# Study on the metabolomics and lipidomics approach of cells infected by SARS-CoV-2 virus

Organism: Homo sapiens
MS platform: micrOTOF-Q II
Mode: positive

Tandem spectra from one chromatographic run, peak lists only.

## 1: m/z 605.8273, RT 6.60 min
93.0392 23;
110.0658 57;
119.0497 16;
122.0726 12;
129.0953 12;
131.0735 12;
197.1426 12;
262.1560 12;
263.0934 13;
282.1703 25;
313.1439 39;
315.0753 52;
316.0862 15;
396.2249 30;
402.2104 18;
426.2264 30;
451.2613 18;
495.3068 15;
496.2784 19;
501.2678 12;
502.3170 13;
519.0438 12;
533.8099 100;
534.3037 51;
535.3044 21;
572.3069 37;
596.8154 17;
597.3187 17

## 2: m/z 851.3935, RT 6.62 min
88.0389 22;
285.1205 37;
293.0833 26;
296.1890 24;
300.1114 25;
315.1322 30;
323.1584 21;
342.1555 21;
344.1739 100;
380.1553 24;
426.2063 31;
429.3159 25;
430.3353 26;
435.3308 27;
454.1736 39;
455.8461 28;
458.2695 42;
525.3925 25;
585.8511 26;
586.9179 22;
598.5031 29;
606.2850 28;
637.3188 30;
678.8549 26;
682.8145 33;
713.0578 30;
739.8735 27;
814.5234 26

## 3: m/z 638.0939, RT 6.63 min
102.0581 5;
114.0529 3;
115.0819 4;
120.0719 11;
132.0697 15;
160.0555 10;
293.0950 100;
294.0979 9;
294.1768 4;
318.0985 4;
347.0121 3;
538.3002 4

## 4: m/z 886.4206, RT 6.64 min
110.0659 44;
115.0879 100;
120.0786 38;
136.1193 29;
226.0856 28;
289.1530 29;
303.1303 28;
305.2358 28;
311.1006 29;
312.1831 26;
313.2092 27;
336.1411 28;
365.1996 28;
382.3697 30;
399.1696 31;
435.2156 44;
442.2000 27;
470.2070 33;
477.1961 26;
495.2371 27;
496.1727 31;
538.3138 44;
566.2491 32;
574.3047 27;
578.7875 35;
685.3713 55;
833.4437 30;
855.6521 32

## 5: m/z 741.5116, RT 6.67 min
101.0676 11;
102.0471 14;
110.0711 52;
115.0871 20;
120.0781 93;
121.0790 11;
136.0719 10;
284.0803 12;
314.1411 9;
326.1675 10;
328.1736 11;
338.1838 17;
341.1418 12;
343.1864 38;
343.6810 19;
363.1377 14;
381.1437 20;
398.1661 9;
451.2666 38;
452.2491 22;
452.7307 10;
496.1955 13;
538.2941 100;
539.2975 23;
685.3653 49;
686.3657 24;
687.3456 11;
691.0104 11

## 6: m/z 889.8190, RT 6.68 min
110.0655 100;
120.0735 47;
129.0929 42;
272.7155 50;
278.1577 33;
302.0059 35;
325.8868 18;
335.1756 35;
356.1721 26;
359.2647 23;
406.1739 44;
443.2454 22;
478.2323 35;
478.3857 33;
505.1863 31;
510.9222 19;
539.1448 17;
561.5688 14;
602.0482 41;
613.1847 24;
675.5433 17;
690.9915 21;
729.9908 25;
796.3968 29;
833.8156 39;
840.3954 24;
847.3922 34;
883.4703 65

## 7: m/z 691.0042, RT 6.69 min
112.1031 39;
120.0936 21;
122.1000 20;
129.0933 27;
142.0793 19;
285.1395 29;
294.1725 25;
303.0207 34;
304.0044 23;
339.1371 20;
345.0178 28;
346.0042 24;
347.0195 21;
349.1296 22;
355.1384 19;
373.1755 19;
382.1966 24;
384.1459 50;
449.2354 21;
481.2586 22;
579.2592 21;
580.2830 23;
584.3022 22;
603.0262 100;
604.0648 41;
647.0119 97;
648.0366 37;
670.0977 20

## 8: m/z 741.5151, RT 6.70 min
103.0479 8;
110.0797 26;
116.0662 18;
120.0804 100;
121.0819 13;
129.1029 22;
136.0740 18;
315.1104 10;
321.1623 8;
338.1734 25;
341.1642 8;
343.6903 12;
344.1860 15;
348.1566 10;
354.1463 9;
355.1264 11;
382.1375 12;
398.1866 12;
451.2666 27;
452.2544 11;
477.2386 10;
496.1788 16;
538.3007 81;
539.3086 19;
647.0316 9;
685.3611 54;
686.3613 26;
734.7092 8

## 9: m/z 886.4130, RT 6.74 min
110.0678 100;
112.0824 53;
120.0809 85;
122.0126 53;
129.0984 54;
169.0201 46;
297.1131 85;
303.1497 49;
306.1662 49;
330.1810 51;
355.1447 72;
382.1605 50;
391.2092 60;
392.2628 50;
396.2177 81;
398.1764 60;
434.2527 46;
441.1934 45;
478.3309 56;
495.2086 72;
496.2222 63;
524.7162 49;
538.2896 53;
580.2748 46;
605.2636 58;
606.2539 80;
685.3594 59;
825.5700 63

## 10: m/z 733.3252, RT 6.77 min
107.0730 20;
115.0448 20;
120.0755 37;
129.0619 17;
131.0672 17;
160.0586 17;
172.0923 17;
193.0540 23;
273.2089 17;
284.0955 32;
293.0972 87;
299.1360 17;
316.0942 20;
324.9875 17;
358.1320 22;
387.9926 19;
389.1304 20;
439.3272 20;
454.9295 22;
538.8225 20;
542.0702 19;
603.2943 18;
638.0031 21;
645.2980 33;
646.3480 23;
725.3256 23;
730.3833 20;
733.3163 100

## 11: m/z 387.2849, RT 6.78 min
96.8748 9;
97.0612 87;
98.0530 22;
107.0884 19;
109.0597 23;
112.0102 17;
129.0534 10;
130.0713 10;
172.0094 19;
175.1348 18;
210.8141 15;
258.0724 8;
264.9765 20;
280.0145 36;
295.1563 7;
298.1122 19;
302.0373 11;
306.2943 9;
323.9992 38;
328.3002 27;
346.0082 14;
350.1486 16;
355.0123 15;
364.0868 20;
368.9765 15;
380.7640 10;
385.1862 7;
387.2867 100

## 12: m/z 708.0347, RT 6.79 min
113.1047 13;
185.0942 28;
302.0043 57;
303.0327 27;
304.6969 13;
305.0278 18;
324.1452 13;
325.9577 13;
345.9992 65;
369.7083 18;
378.1601 14;
389.7226 15;
429.1882 13;
524.4194 22;
534.3213 20;
571.0109 14;
620.9702 14;
645.0591 28;
646.0270 21;
647.0150 98;
647.2368 19;
648.0191 24;
649.0278 20;
691.0078 81;
692.0081 100;
693.0220 26;
694.9373 13;
705.3912 14
